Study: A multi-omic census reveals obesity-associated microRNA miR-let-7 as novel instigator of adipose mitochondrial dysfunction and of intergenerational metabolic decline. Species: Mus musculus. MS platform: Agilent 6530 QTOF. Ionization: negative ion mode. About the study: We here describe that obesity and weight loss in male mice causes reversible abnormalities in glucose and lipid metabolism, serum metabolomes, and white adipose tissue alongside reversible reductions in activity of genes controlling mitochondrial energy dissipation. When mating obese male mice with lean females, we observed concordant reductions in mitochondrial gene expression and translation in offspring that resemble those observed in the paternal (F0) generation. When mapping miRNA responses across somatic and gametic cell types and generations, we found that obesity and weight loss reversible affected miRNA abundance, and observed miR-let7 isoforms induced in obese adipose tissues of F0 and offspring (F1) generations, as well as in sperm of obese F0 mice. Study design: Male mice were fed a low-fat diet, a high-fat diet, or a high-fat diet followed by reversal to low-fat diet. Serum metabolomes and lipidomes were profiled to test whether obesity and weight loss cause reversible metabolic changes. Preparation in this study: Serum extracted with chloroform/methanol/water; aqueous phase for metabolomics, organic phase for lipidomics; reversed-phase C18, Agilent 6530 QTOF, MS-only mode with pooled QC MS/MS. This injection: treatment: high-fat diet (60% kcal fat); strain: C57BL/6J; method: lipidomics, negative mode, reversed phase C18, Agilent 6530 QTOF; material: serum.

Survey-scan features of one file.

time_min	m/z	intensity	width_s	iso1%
14.26	174.006	1.1e3	9	-
14.27	239.001	1.4e3	8	-
14.27	531.018	1.3e3	9	-
14.27	337.237	1.1e3	7	-
14.28	289.024	1.5e3	11	-
14.28	711.022	1.5e3	66	-
14.28	146.971	1.3e3	4	-
14.28	446.205	1.3e3	18	-
14.28	889.001	1.3e3	71	-
14.30	142.120	1.3e3	3	-
14.30	1126.047	1.1e3	22	-
14.31	449.029	1.5e3	8	-
14.32	101.005	2.8e3	12	-
14.32	311.165	1.5e3	7	-
14.32	457.001	1.3e3	13	-
14.32	270.098	1.1e3	5	-
14.33	265.149	1.6e3	4	-
14.33	422.133	1.5e3	11	-
14.33	146.976	1.2e3	3	-
14.33	423.120	1.2e3	4	-
14.33	1103.012	1.1e3	10	-
14.34	538.034	1.2e3	11	-
14.35	309.173	1.3e3	3	-
14.35	233.157	1.2e3	6	-
14.36	319.233	1.8e3	58	-
14.36	327.113	1.3e3	6	-
14.36	445.993	1.3e3	6	-
14.36	827.041	1.2e3	3	-
14.36	457.006	1.1e3	5	-
14.36	303.007	1.1e3	11	-
14.37	732.019	1.3e3	42	-
14.38	643.001	1.4e3	14	-
14.38	142.119	1.4e3	3	-
14.38	620.035	1.3e3	5	-
14.38	939.016	1.2e3	4	-
14.39	203.037	1.8e3	8	-
14.40	203.106	1.3e3	14	-
14.40	1126.054	1.2e3	5	-
14.40	309.183	1.2e3	9	-
14.40	523.333	1.2e3	19	-
14.41	227.205	1.6e3	2	-
14.41	256.239	1.5e3	14	-
14.41	202.037	1.2e3	5	-
14.42	239.000	1.4e3	2	-
14.42	382.135	1.2e3	4	-
14.42	1031.006	1.1e3	2	-
14.43	375.001	1.1e3	3	-
14.44	289.019	1.3e3	5	-
